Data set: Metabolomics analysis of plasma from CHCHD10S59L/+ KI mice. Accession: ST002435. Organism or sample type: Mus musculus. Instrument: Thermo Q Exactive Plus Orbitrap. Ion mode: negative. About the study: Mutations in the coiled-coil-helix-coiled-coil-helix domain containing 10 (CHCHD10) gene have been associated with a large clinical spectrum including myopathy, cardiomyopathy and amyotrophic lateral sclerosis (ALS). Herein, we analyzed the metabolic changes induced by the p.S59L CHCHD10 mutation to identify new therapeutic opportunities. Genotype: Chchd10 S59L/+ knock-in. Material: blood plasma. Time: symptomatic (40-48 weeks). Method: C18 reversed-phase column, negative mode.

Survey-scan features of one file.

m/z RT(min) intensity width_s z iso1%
793.864 16.02 7.1e4 11 - -
458.862 16.02 6.1e4 3 - -
360.975 16.02 5.7e4 6 - -
138.019 16.03 9.3e4 6 - -
857.840 16.03 8.9e4 4 - -
849.818 16.03 5.9e4 4 - -
650.066 16.03 5.3e4 3 - -
162.982 16.03 6.0e4 5 - -
146.922 16.04 1.3e5 1 - -
472.831 16.04 5.9e4 5 - -
159.029 16.04 5.7e4 12 - -
376.904 16.04 7.4e4 15 - -
512.880 16.04 7.0e4 8 - -
114.989 16.05 2.1e5 1 - -
532.868 16.05 7.5e4 16 - -
114.989 16.07 2.1e5 2 - -
753.353 16.07 5.3e4 5 - -
148.918 16.08 6.6e4 8 - -
458.863 16.09 5.6e4 2 - -
666.842 16.09 5.3e4 7 - -
130.965 16.09 1.0e5 5 - -
404.844 16.09 6.2e4 14 - -
112.972 16.10 1.7e5 1 - -
536.885 16.10 6.2e4 6 - -
506.862 16.10 5.7e4 3 - -
784.835 16.10 5.6e4 7 - -
101.932 16.10 8.5e4 2 - -
604.872 16.10 6.0e4 5 - -
722.367 16.11 8.2e4 2 - -
134.921 16.11 8.1e4 3 - -
580.867 16.11 8.0e4 2 - -
842.797 16.11 6.9e4 3 - -
627.380 16.11 8.0e4 4 - -
533.293 16.11 6.1e4 11 - -
115.954 16.12 1.3e5 3 - -
600.839 16.12 1.0e5 4 - -
696.862 16.12 8.7e4 5 - -
262.912 16.12 5.8e4 8 - -
743.584 16.13 8.1e4 5 - -
532.869 16.13 5.3e4 6 - -
114.989 16.13 1.9e5 4 - -
115.887 16.13 1.2e5 6 - -
758.866 16.13 5.6e4 1 - -
747.836 16.13 5.5e4 4 - -
619.884 16.13 6.7e4 2 - -
431.931 16.13 6.1e4 4 - -
130.965 16.14 1.3e5 2 - -
541.168 16.14 6.5e4 3 - -
814.822 16.14 7.4e4 2 - -
211.918 16.15 6.7e4 8 - -
770.867 16.15 6.3e4 8 - -
776.815 16.15 6.3e4 9 - -
112.953 16.16 6.4e4 11 - -
341.179 16.16 7.5e4 13 - -
146.922 16.17 1.2e5 6 - -
387.115 16.17 6.3e4 9 - -
764.848 16.17 6.2e4 28 - -
647.861 16.17 6.1e4 6 - -
856.608 16.17 5.3e4 3 - -
281.088 16.17 5.9e4 3 - -
782.831 16.18 6.7e4 22 - -
394.175 16.18 5.4e4 10 - -
753.352 16.18 6.1e4 5 - -
101.932 16.19 1.0e5 2 - -
438.875 16.19 5.6e4 2 - -
114.989 16.20 2.1e5 4 - -
603.322 16.21 8.3e4 3 - -
229.937 16.21 7.4e4 4 - -
101.940 16.21 6.0e4 4 - -
99.007 16.22 5.6e4 8 - -
857.840 16.22 8.8e4 11 - -
134.046 16.23 6.4e4 22 - -
297.244 16.23 5.3e4 3 - -
146.922 16.24 1.5e5 5 - -
115.954 16.24 1.1e5 4 - -
833.520 16.24 5.6e4 9 - -
61.987 16.24 1.2e5 18 - -
478.848 16.25 6.2e4 12 - -
525.357 16.25 5.5e4 5 - -
339.948 16.26 6.1e4 1 - -
112.953 16.26 6.5e4 6 - -
609.425 16.26 6.0e4 3 - -
517.207 16.26 5.4e4 5 - -
115.887 16.26 1.3e5 6 - -
690.880 16.26 6.7e4 7 - -
162.981 16.27 6.2e4 2 - -
538.387 16.27 6.1e4 8 - -
589.355 16.27 5.5e4 9 - -
281.143 16.28 9.6e4 14 - -
575.454 16.28 5.3e4 7 - -
462.880 16.28 6.0e4 14 - -
537.386 16.29 1.3e5 4 - -
855.332 16.29 5.9e4 2 - -
532.869 16.29 5.6e4 4 - -
177.040 16.29 5.6e4 12 - -
753.352 16.29 7.0e4 3 - -
114.989 16.30 2.0e5 13 - -
793.864 16.30 7.4e4 12 - -
122.024 16.30 5.6e4 13 - -
458.863 16.31 7.0e4 6 - -
580.864 16.31 6.0e4 5 - -
308.908 16.31 5.5e4 5 - -
274.886 16.32 6.7e4 4 - -
229.937 16.32 5.8e4 6 - -
134.921 16.33 6.5e4 7 - -
849.817 16.33 7.6e4 7 - -
115.887 16.34 1.3e5 3 - -
647.861 16.34 6.3e4 6 - -
262.912 16.34 6.0e4 4 - -
666.843 16.34 7.4e4 8 - -
218.952 16.34 7.0e4 6 - -
602.332 16.34 6.6e4 18 - -
690.880 16.35 8.1e4 2 - -
101.932 16.36 7.3e4 5 - -
818.832 16.36 6.2e4 4 - -
112.953 16.36 5.6e4 5 - -
719.358 16.37 6.5e4 4 - -
146.922 16.37 1.1e5 3 - -
861.550 16.37 6.2e4 3 - -
145.926 16.37 5.7e4 22 - -
308.908 16.37 5.6e4 2 - -
297.244 16.37 5.3e4 3 - -
400.910 16.39 6.4e4 12 - -
115.886 16.39 1.5e5 5 - -
468.897 16.39 7.0e4 28 - -
164.969 16.39 6.0e4 1 - -
146.997 16.40 2.8e5 18 - -
556.308 16.40 2.1e5 2 - -
557.311 16.40 1.4e5 2 - -
855.333 16.40 5.5e4 2 - -
146.922 16.40 8.9e4 1 - -
618.308 16.40 5.8e4 2 - -
758.868 16.41 5.8e4 3 - -
573.311 16.41 9.7e4 3 - -
746.832 16.41 7.4e4 5 1 49
101.940 16.42 5.4e4 2 - -
146.922 16.43 1.0e5 3 - -
144.998 16.44 8.8e4 6 - -
513.332 16.45 6.6e4 4 - -
392.229 16.45 5.3e4 3 - -
478.848 16.46 5.9e4 3 - -
160.981 16.47 6.1e4 3 - -
383.228 16.47 6.7e4 4 - -
115.887 16.48 8.3e4 2 - -
